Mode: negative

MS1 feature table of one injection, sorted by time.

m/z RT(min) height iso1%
125.880 7.53 1.2e1 -
118.934 7.53 1.0e1 -
458.158 7.53 1.6e1 -
578.305 7.53 7.1e0 -
125.933 7.55 1.8e1 -
603.354 7.55 7.1e0 -
459.165 7.56 1.0e1 -
137.012 7.57 4.8e1 -
117.928 7.57 2.3e1 -
117.932 7.58 2.8e1 -
171.887 7.58 6.4e0 -
576.081 7.59 1.4e1 -
548.084 7.59 1.0e1 -
115.925 7.59 4.0e1 -
162.991 7.59 2.1e1 -
115.924 7.60 4.9e1 -
173.880 7.61 1.6e1 -
206.975 7.62 3.0e1 -
183.020 7.62 1.7e1 -
190.935 7.62 9.1e0 -
229.024 7.62 6.1e0 -
134.991 7.63 1.3e1 -
165.909 7.63 9.8e0 -
190.928 7.63 8.8e0 -
145.934 7.64 2.5e1 -
162.985 7.69 1.7e1 -
187.978 7.69 6.1e0 -
576.082 7.70 1.0e1 -
178.983 7.72 1.4e1 -
217.865 7.72 1.0e1 -
100.935 7.73 3.1e1 -
262.866 7.75 1.5e1 -
190.875 7.75 7.1e0 -
125.932 7.76 2.0e1 -
112.989 7.76 1.3e1 -
146.939 7.77 2.7e1 -
125.880 7.77 1.4e1 -
206.978 7.78 3.0e1 -
114.937 7.78 1.4e1 -
190.929 7.78 1.3e1 -
563.093 7.78 1.1e1 -
134.897 7.79 1.1e1 -
118.995 7.79 9.1e0 -
218.873 7.80 1.7e1 -
216.858 7.80 8.1e0 -
134.990 7.81 1.2e1 -
100.935 7.83 3.1e1 -
174.881 7.83 1.4e1 -
352.856 7.83 9.1e0 -
187.990 7.83 6.1e0 -
135.902 7.84 6.1e0 -
190.928 7.85 1.1e1 -
110.951 7.85 7.1e0 -
145.930 7.86 2.0e1 -
183.022 7.86 1.4e1 -
171.934 7.86 9.0e0 -
206.975 7.86 2.9e1 -
562.104 7.86 2.7e1 -
225.903 7.86 7.1e0 -
114.941 7.87 1.6e1 -
564.108 7.88 8.1e0 -
101.941 7.89 1.4e1 -
125.878 7.90 9.1e0 -
154.941 7.91 8.0e0 -
102.951 7.92 4.4e1 -
100.937 7.92 3.0e1 -
272.792 7.93 6.1e0 -
235.930 7.94 1.0e1 -
206.978 7.95 3.5e1 -
263.865 7.95 8.1e0 -
144.924 7.96 2.2e1 -
218.873 7.96 1.4e1 -
135.905 7.96 8.6e0 -
117.933 7.97 2.3e1 -
134.990 7.97 1.2e1 -
183.022 7.97 1.1e1 -
118.926 7.97 9.6e0 -
352.847 7.97 8.1e0 -
100.934 7.97 3.2e1 -
103.922 7.97 1.9e1 -
518.103 7.99 6.8e0 -
174.884 8.00 1.6e1 -
533.148 8.00 1.4e1 -
562.104 8.01 6.0e1 -
563.112 8.01 5.5e1 -
115.921 8.01 4.4e1 -
145.936 8.01 2.0e1 -
128.930 8.01 6.1e0 -
146.943 8.02 2.2e1 -
679.021 8.02 1.3e1 -
144.926 8.03 2.6e1 -
199.850 8.03 8.1e0 -
171.937 8.03 1.0e1 -
114.934 8.04 9.1e0 -
135.904 8.04 6.2e0 -
162.982 8.05 1.5e1 -
123.901 8.05 7.1e0 -
476.105 8.07 9.1e0 -
127.870 8.07 6.8e0 -
102.952 8.08 3.6e1 -
